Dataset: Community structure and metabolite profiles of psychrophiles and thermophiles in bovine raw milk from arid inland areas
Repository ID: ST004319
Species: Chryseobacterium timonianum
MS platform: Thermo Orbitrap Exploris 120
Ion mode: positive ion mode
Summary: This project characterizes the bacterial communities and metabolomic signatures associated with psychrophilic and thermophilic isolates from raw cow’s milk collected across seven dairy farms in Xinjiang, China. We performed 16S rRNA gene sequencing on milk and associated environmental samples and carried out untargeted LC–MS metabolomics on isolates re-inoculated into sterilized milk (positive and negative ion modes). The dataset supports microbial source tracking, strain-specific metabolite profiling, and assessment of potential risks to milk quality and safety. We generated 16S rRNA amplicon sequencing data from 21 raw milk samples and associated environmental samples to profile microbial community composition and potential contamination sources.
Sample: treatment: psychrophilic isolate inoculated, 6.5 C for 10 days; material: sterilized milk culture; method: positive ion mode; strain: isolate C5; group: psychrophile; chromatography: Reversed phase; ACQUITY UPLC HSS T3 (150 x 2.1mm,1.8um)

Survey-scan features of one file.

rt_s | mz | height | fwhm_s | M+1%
245 | 323.4732 | 2.0e5 | 17 | -
245 | 110.5221 | 1.5e5 | 26 | -
245 | 363.2388 | 1.1e5 | 16 | -
245 | 345.4863 | 8.3e4 | 7 | -
245 | 119.0859 | 7.9e4 | 4 | -
245 | 303.1347 | 7.3e4 | 2 | -
245 | 362.2235 | 6.7e4 | 2 | -
245 | 251.1762 | 6.3e4 | 5 | -
245 | 351.9812 | 6.2e4 | 14 | -
245 | 562.3450 | 5.0e4 | 2 | -
246 | 137.0964 | 1.0e5 | 4 | -
246 | 290.5916 | 9.5e4 | 5 | -
246 | 287.9894 | 5.0e4 | 1 | -
246 | 154.5568 | 4.9e4 | 3 | -
246 | 169.9779 | 6.8e4 | 104 | -
246 | 276.5904 | 6.3e4 | 15 | -
246 | 276.7913 | 5.1e4 | 7 | -
246 | 195.0882 | 3.0e5 | 21 | -
246 | 645.9391 | 6.3e4 | 16 | -
246 | 134.0435 | 5.5e4 | 4 | -
246 | 324.8226 | 5.4e4 | 7 | -
246 | 249.1127 | 4.9e4 | 2 | -
247 | 323.9749 | 9.4e4 | 10 | -
247 | 430.9618 | 8.1e4 | 19 | -
247 | 567.3654 | 6.9e4 | 3 | -
247 | 352.2323 | 5.5e4 | 5 | -
247 | 689.9651 | 5.0e4 | 7 | 78
247 | 668.4536 | 1.9e5 | 23 | 47
247 | 334.9815 | 1.3e5 | 19 | -
247 | 185.1152 | 6.4e4 | 10 | -
247 | 392.7499 | 5.9e4 | 3 | 43
247 | 403.7410 | 5.4e4 | 2 | -
247 | 603.3426 | 5.3e4 | 3 | 44
247 | 384.2373 | 5.2e4 | 3 | 42
247 | 267.7853 | 2.7e5 | 19 | -
247 | 401.2630 | 2.0e5 | 2 | 37
247 | 153.0775 | 1.1e5 | 19 | -
247 | 217.0702 | 9.8e4 | 14 | -
247 | 315.8165 | 5.8e4 | 18 | -
248 | 519.3554 | 5.4e4 | 2 | -
